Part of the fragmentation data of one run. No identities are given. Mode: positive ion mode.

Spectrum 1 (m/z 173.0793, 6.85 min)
# Ion m/z	norm. int.
59.0607	3
60.0448	1
70.0404	1
72.0446	2
89.0709	3
100.1119	1
113.0347	1
113.0711	2
114.0550	1
114.0914	2
128.1432	1
130.0612	100
131.0657	6
131.0814	6
133.0369	1
173.0788	30

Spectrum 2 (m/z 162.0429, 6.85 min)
# Ion m/z	norm. int.
59.0608	1
62.9822	3
73.0287	5
90.9767	30
95.0104	1
98.0002	4
105.0337	1
116.0711	2
116.9720	1
121.0162	69
121.0762	3
122.0003	3
122.0200	1
122.0714	13
123.0790	2
135.0034	1
135.0919	2
136.0868	3
139.0268	72
140.0305	1
140.0820	5
145.0761	1
146.0713	1
162.0429	100

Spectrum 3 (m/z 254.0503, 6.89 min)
# Ion m/z	norm. int.
57.0402	9
60.0448	13
64.9779	48
65.8922	12
118.9717	47
145.9501	13
152.0068	20
172.0870	18
184.8889	62
185.8866	11
194.0186	15
194.0528	12
195.0123	100
212.0423	20
213.1147	15
254.0499	17

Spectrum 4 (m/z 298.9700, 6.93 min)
# Ion m/z	norm. int.
64.9778	2
87.9771	13
89.0598	6
90.9768	44
95.0106	2
97.9852	1
104.0085	7
133.0861	5
135.0030	3
147.0149	1
162.9980	100
164.0015	6
164.2090	1
177.1130	1
184.8891	14
190.0196	5
190.9703	1
230.9854	5
273.2330	1

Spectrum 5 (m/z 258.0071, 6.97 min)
# Ion m/z	norm. int.
62.9822	2
80.9481	7
87.9771	100
90.9768	16
104.0084	81
105.0038	7
105.0114	2
107.9687	1
120.9874	6
122.0193	1
124.0872	1
147.0141	17
148.0094	3
152.8413	1
155.9644	3
190.0201	25
190.9694	2
196.1942	1
198.0633	1

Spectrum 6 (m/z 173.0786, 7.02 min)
# Ion m/z	norm. int.
59.0608	3
60.0448	3
70.0404	2
72.0448	1
85.0762	3
89.0711	2
90.9767	3
100.1119	2
113.0344	3
113.0709	3
114.0547	1
114.0913	3
115.0503	1
130.0612	100
131.0658	5
131.0813	10
132.9870	1
133.0377	1
173.0788	35

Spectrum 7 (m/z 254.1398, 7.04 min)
# Ion m/z	norm. int.
64.9779	6
87.0443	5
118.9717	17
170.0311	3
172.0874	4
172.9802	4
184.8889	26
194.0539	6
195.0124	15
212.0405	4
213.1122	6
214.0973	3
254.1405	100

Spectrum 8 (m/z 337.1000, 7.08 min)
# Ion m/z	norm. int.
54.0513	5
57.0581	5
64.9778	33
90.9767	100
132.9875	11
158.9644	43
184.8889	9
226.9520	24
296.1500	9
337.1045	39

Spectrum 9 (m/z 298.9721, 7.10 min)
# Ion m/z	norm. int.
64.9780	1
87.9772	10
89.0598	3
90.9767	35
104.0081	6
133.0860	1
135.0033	3
147.0139	3
162.9980	100
164.0012	4
177.1114	1
184.8892	13
190.0199	4
230.9853	7
283.1768	1

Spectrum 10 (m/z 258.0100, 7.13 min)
# Ion m/z	norm. int.
62.9822	2
80.9480	7
87.9771	100
90.9767	16
104.0084	75
105.0037	9
105.0108	1
120.9873	5
122.9828	2
147.0141	20
148.0092	4
155.9649	2
190.0202	26

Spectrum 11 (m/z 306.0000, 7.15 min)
# Ion m/z	norm. int.
52.0491	2
64.9779	13
90.9767	40
101.0713	4
102.0744	2
119.0597	2
147.0529	3
170.0304	100
259.9753	3
294.0529	3

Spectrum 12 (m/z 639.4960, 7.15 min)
# Ion m/z	norm. int.
52.0321	6
64.9779	16
90.9768	9
106.9462	6
162.9983	33
202.0315	8
219.2629	7
230.9846	8
310.3103	10
387.7900	9
532.0781	9
639.4969	100

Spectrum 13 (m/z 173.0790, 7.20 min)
# Ion m/z	norm. int.
59.0608	4
60.0449	4
70.0402	1
72.0446	4
85.0760	3
89.0711	3
90.9767	1
100.1123	2
101.0709	3
113.0346	1
113.0713	4
114.0553	3
114.0662	1
114.0913	1
128.1438	1
130.0613	100
131.0659	4
131.0815	13
133.0375	1
133.0761	1
173.0789	39

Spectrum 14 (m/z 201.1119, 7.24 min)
# Ion m/z	norm. int.
59.0610	1
90.9768	100
117.9597	1
128.1433	5
159.0916	2
160.0871	2
161.0182	2
161.0691	2
161.0944	1
174.1024	1
184.0454	1
201.1128	30

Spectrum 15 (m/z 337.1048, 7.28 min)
# Ion m/z	norm. int.
62.9033	3
64.9779	21
90.9768	100
132.9875	6
158.9639	45
172.0852	5
184.8908	4
226.9515	38
296.1526	6
319.6673	4
337.1034	33

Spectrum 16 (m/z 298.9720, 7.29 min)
# Ion m/z	norm. int.
87.9772	9
89.0600	2
90.9768	35
95.0103	2
104.0084	6
133.0859	2
135.0025	3
147.0143	3
155.9638	1
162.9980	100
164.0012	4
184.8890	13
185.8894	1
190.0208	5
230.9861	9
283.1754	1

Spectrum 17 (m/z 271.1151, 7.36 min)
# Ion m/z	norm. int.
50.0265	1
64.9779	2
90.9767	10
112.9241	1
124.0869	5
133.9823	3
135.0029	47
148.0860	7
149.0708	2
151.8834	1
162.9980	40
184.8900	9
189.0941	1
189.1127	2
213.1142	2
225.1099	3
230.0906	3
230.1401	38
231.1238	19
254.1379	2
271.1150	100

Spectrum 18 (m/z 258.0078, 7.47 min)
# Ion m/z	norm. int.
62.9823	2
80.9481	12
87.9771	100
90.9767	17
91.9242	1
104.0083	73
105.0041	7
105.0108	1
107.0603	1
120.9875	5
122.9832	2
147.0142	16
148.0097	5
155.9646	6
189.0132	1
190.0200	27
191.0162	2

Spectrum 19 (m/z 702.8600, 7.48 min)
# Ion m/z	norm. int.
71.0862	2
74.0561	2
80.0297	3
90.9767	40
133.0861	3
158.9644	54
162.9973	4
226.9518	100
362.9249	9
394.3319	3
437.9064	3

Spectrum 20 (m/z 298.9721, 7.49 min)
# Ion m/z	norm. int.
87.9771	8
89.0598	1
90.9767	37
95.0106	2
104.0083	5
133.0860	2
135.0029	4
147.0143	1
162.9980	100
164.0013	5
184.8892	13
185.8892	1
190.0199	4
230.9859	6

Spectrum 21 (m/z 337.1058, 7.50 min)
# Ion m/z	norm. int.
64.9779	15
86.9580	3
89.8794	3
90.9768	100
132.9879	6
158.9643	54
172.0875	3
226.9518	37
296.1488	4
337.1043	31

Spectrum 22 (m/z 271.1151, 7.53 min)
# Ion m/z	norm. int.
64.9779	2
70.9708	1
83.9815	1
87.9771	1
90.9768	10
124.0870	6
133.9825	2
135.0029	50
136.0062	2
148.0869	6
149.0712	2
162.9978	32
177.1313	1
184.8887	6
213.1145	2
225.1088	1
230.0902	5
230.1403	36
230.9851	1
231.0865	2
231.1243	22
271.1149	100

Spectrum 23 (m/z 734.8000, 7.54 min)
# Ion m/z	norm. int.
64.9781	6
90.9769	57
141.0228	5
148.0901	5
158.9642	62
179.0005	5
191.9873	5
226.9518	100
362.9279	7
377.3138	5
583.4306	6

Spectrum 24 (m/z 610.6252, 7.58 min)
# Ion m/z	norm. int.
64.9779	6
73.0471	3
76.9035	2
90.9771	3
91.0576	14
135.0031	6
170.0305	5
239.0591	3
270.9783	3
281.2950	36
282.2782	100
282.3056	3
283.2838	17
299.3060	21
309.3256	31
310.3087	84
311.3138	19
327.3371	26
328.3419	5
355.0711	10
388.2891	3
565.5674	32
566.5662	17
585.4910	3

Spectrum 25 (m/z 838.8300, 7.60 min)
# Ion m/z	norm. int.
90.9768	39
158.9643	60
226.9513	100
362.9267	14
430.9145	13
559.2477	7

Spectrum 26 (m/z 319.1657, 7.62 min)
# Ion m/z	norm. int.
64.9778	6
80.9482	5
82.9450	23
90.9769	7
184.8890	13
215.8580	3
281.7639	3
319.1663	100

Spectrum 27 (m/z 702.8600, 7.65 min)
# Ion m/z	norm. int.
64.9781	2
90.9768	48
158.9643	59
162.9980	4
175.9548	2
226.9519	100
227.9541	2
294.9383	7
362.9269	15
388.0341	2

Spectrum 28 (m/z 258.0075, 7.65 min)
# Ion m/z	norm. int.
59.0608	1
74.0918	1
80.9481	18
87.9771	100
90.9768	22
104.0084	77
105.0036	12
106.8581	1
120.9874	6
122.9831	1
147.0141	16
148.0097	7
154.9691	2
155.9649	5
174.1908	1
176.0823	1
189.0142	2
190.0196	22
218.0895	2

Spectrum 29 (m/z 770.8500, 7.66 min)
# Ion m/z	norm. int.
74.0258	2
85.0936	2
90.9767	33
96.0606	2
158.9643	43
226.9520	100
226.9743	4
227.9554	3
248.0345	2
265.9650	2
277.3202	2
294.9369	3
362.9267	13
430.9148	3

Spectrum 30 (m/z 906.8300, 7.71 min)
# Ion m/z	norm. int.
90.9767	35
158.9643	43
159.9672	1
226.9519	100
227.9551	2
294.9385	4
362.9270	18
430.9135	14
813.7434	1

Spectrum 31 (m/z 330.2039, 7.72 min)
# Ion m/z	norm. int.
59.0609	1
83.0606	7
98.9844	2
107.0603	2
124.0871	75
125.0712	6
125.0907	4
148.0871	11
165.1137	64
166.0979	19
166.1180	5
167.1009	2
189.1134	2
204.8722	3
207.1243	100
208.1275	10
226.8779	6
230.1403	6
231.1248	2
244.8895	4
266.8737	9
272.1505	3
284.8828	7
330.2028	2

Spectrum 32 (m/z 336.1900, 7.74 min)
# Ion m/z	norm. int.
84.9599	5
116.9721	3
124.0871	5
148.0871	5
149.0713	28
180.8735	3
186.8834	6
204.8952	10
206.8909	6
213.1139	20
230.8741	31
232.8703	18
243.8525	5
248.8830	7
254.1409	12
266.8686	8
270.8379	4
270.8680	49
271.8705	9
272.8655	31
278.1400	3
288.8498	4
288.8792	35
289.8786	8
290.8480	3
290.8763	23
295.1670	7
336.1933	100

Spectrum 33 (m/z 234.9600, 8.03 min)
# Ion m/z	norm. int.
57.0704	23
72.9585	3
84.9596	31
102.9706	4
111.0439	4
113.9634	29
131.9739	5
155.0701	14
155.9753	8
170.9141	20
173.0810	17
179.1067	30
181.9158	3
188.9250	31
193.9017	5
193.9303	100
208.9566	5
210.9507	43
211.9417	71
212.9457	6
217.1066	34
218.1098	4
227.1570	4
228.9621	6
230.9568	4

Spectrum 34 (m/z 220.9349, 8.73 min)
# Ion m/z	norm. int.
57.0705	4
58.0658	9
81.0700	2
83.0860	2
84.9599	2
90.9768	100
91.0543	4
109.1012	3
111.0806	3
119.0494	14
121.0648	4
126.8478	2
135.0446	4
153.0909	4
157.9741	3
163.0389	3
165.0913	3
174.9851	3
178.1226	22
193.1587	8
196.9400	10

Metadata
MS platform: Q Exactive
Sample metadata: treatment: prebiotic diet (GOS and PDX); run type: medium control; material: food
Study: ONR RatStudy
